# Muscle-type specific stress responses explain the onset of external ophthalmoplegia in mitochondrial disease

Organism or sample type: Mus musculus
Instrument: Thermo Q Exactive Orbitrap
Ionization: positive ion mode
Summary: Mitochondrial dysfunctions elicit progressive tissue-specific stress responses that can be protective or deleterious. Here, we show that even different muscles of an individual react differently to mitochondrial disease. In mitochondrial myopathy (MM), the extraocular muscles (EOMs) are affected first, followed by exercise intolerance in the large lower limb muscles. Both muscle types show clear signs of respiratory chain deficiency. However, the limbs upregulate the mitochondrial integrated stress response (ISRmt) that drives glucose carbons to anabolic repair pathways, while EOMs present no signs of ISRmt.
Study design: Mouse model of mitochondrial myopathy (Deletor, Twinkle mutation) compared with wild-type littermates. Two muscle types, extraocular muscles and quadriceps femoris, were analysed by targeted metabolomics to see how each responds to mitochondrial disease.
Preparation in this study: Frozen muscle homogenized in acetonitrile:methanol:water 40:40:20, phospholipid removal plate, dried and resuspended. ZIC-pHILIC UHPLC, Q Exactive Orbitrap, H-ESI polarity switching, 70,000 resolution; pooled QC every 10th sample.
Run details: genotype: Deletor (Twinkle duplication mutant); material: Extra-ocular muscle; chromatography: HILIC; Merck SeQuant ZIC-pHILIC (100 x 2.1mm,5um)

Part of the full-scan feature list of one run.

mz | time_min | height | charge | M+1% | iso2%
185.990 | 12.19 | 4.3e5 | - | - | -
219.098 | 12.19 | 3.6e5 | - | - | -
144.982 | 12.19 | 2.9e5 | - | - | -
205.035 | 12.19 | 2.4e5 | - | - | -
116.011 | 12.19 | 2.1e5 | - | - | -
162.087 | 12.19 | 2.0e5 | - | - | -
123.117 | 12.19 | 1.9e5 | - | - | -
120.091 | 12.19 | 1.6e5 | - | - | -
406.131 | 12.19 | 1.3e5 | - | - | -
84.081 | 12.19 | 1.1e5 | - | - | -
107.070 | 12.19 | 1.1e5 | - | - | -
254.042 | 12.19 | 9.3e4 | - | - | -
61.040 | 12.21 | 6.8e5 | - | - | -
207.972 | 12.21 | 3.0e5 | - | - | -
609.083 | 12.21 | 1.9e5 | - | - | -
278.125 | 12.21 | 1.2e5 | - | - | -
85.065 | 12.21 | 1.2e5 | - | - | -
384.150 | 12.21 | 1.0e5 | - | - | -
102.128 | 12.23 | 2.2e6 | - | - | -
335.073 | 12.23 | 1.7e6 | 1 | 11 | 4
58.065 | 12.23 | 7.0e5 | - | - | -
158.161 | 12.23 | 6.6e5 | - | - | -
245.074 | 12.23 | 4.1e5 | 1 | 17 | -
250.051 | 12.23 | 3.3e5 | - | - | -
212.212 | 12.23 | 1.6e5 | - | - | -
330.073 | 12.23 | 1.5e5 | - | - | -
402.056 | 12.23 | 1.3e5 | - | - | -
158.097 | 12.23 | 1.0e5 | - | - | -
197.154 | 12.23 | 1.0e5 | - | - | -
200.165 | 12.23 | 9.9e4 | - | - | -
424.038 | 12.23 | 9.8e4 | - | - | -
278.063 | 12.25 | 1.7e6 | - | - | -
145.050 | 12.25 | 1.4e5 | - | - | -
160.158 | 12.25 | 1.4e5 | - | - | -
262.151 | 12.27 | 6.6e5 | - | - | -
357.055 | 12.27 | 4.8e5 | 1 | 15 | -
140.143 | 12.27 | 3.5e5 | - | - | -
244.029 | 12.27 | 1.7e5 | - | - | -
118.082 | 12.27 | 1.5e5 | - | - | -
379.037 | 12.27 | 1.4e5 | - | - | -
357.122 | 12.27 | 1.3e5 | - | - | -
543.048 | 12.27 | 1.2e5 | - | - | -
59.061 | 12.29 | 2.3e6 | - | - | -
142.948 | 12.29 | 2.1e6 | - | - | -
233.113 | 12.29 | 1.5e6 | 1 | 10 | -
216.087 | 12.29 | 4.6e5 | - | - | -
109.028 | 12.29 | 4.3e5 | - | - | -
289.162 | 12.29 | 4.0e5 | - | - | -
225.016 | 12.29 | 3.4e5 | - | - | -
260.053 | 12.29 | 2.2e5 | - | - | -
265.008 | 12.29 | 1.4e5 | - | - | -
631.065 | 12.29 | 1.0e5 | - | - | -
58.065 | 12.31 | 6.3e5 | - | - | -
261.156 | 12.31 | 9.5e4 | - | - | -
207.005 | 12.33 | 3.9e5 | - | - | -
159.151 | 12.33 | 2.7e5 | - | - | -
175.083 | 12.33 | 1.6e5 | - | - | -
279.067 | 12.33 | 9.6e4 | - | - | -
110.071 | 12.35 | 7.4e5 | - | - | -
447.067 | 12.35 | 7.1e5 | 1 | 10 | -
171.005 | 12.35 | 2.6e5 | - | - | -
276.155 | 12.35 | 2.4e5 | - | - | -
303.177 | 12.35 | 1.8e5 | - | - | -
95.060 | 12.35 | 1.2e5 | - | - | -
89.107 | 12.35 | 1.1e5 | - | - | -
490.995 | 12.35 | 1.0e5 | - | - | -
304.161 | 12.37 | 6.3e5 | 1 | 12 | -
298.951 | 12.37 | 5.5e5 | - | - | -
144.102 | 12.37 | 5.4e5 | - | - | -
218.984 | 12.37 | 1.7e5 | - | - | -
469.049 | 12.37 | 1.6e5 | - | - | -
210.998 | 12.37 | 1.5e5 | - | - | -
214.969 | 12.37 | 1.3e5 | - | - | -
157.011 | 12.37 | 1.3e5 | - | - | -
58.022 | 12.37 | 1.2e5 | - | - | -
603.152 | 12.37 | 1.2e5 | - | - | -
200.975 | 12.39 | 9.7e5 | - | - | -
157.074 | 12.39 | 2.6e5 | - | - | -
276.969 | 12.39 | 2.1e5 | - | - | -
342.915 | 12.39 | 1.4e5 | - | - | -
240.967 | 12.41 | 3.1e5 | - | - | -
487.165 | 12.41 | 1.8e5 | - | - | -
522.936 | 12.41 | 1.5e5 | - | - | -
418.910 | 12.41 | 1.4e5 | - | - | -
360.883 | 12.41 | 1.4e5 | - | - | -
521.066 | 12.41 | 9.9e4 | - | - | -
544.918 | 12.41 | 9.6e4 | - | - | -
232.140 | 12.43 | 6.3e5 | - | - | -
402.977 | 12.43 | 6.3e5 | 1 | 10 | -
293.084 | 12.43 | 5.0e5 | 1 | 14 | -
320.933 | 12.43 | 4.0e5 | - | - | -
346.027 | 12.43 | 2.5e5 | - | - | -
647.116 | 12.43 | 1.9e5 | - | - | -
306.939 | 12.43 | 1.8e5 | - | - | -
203.007 | 12.43 | 1.5e5 | - | - | -
273.037 | 12.43 | 1.4e5 | - | - | -
219.005 | 12.43 | 1.3e5 | - | - | -
158.150 | 12.45 | 6.3e5 | - | - | -
424.959 | 12.45 | 4.9e5 | - | - | -
313.029 | 12.45 | 3.2e5 | - | - | -
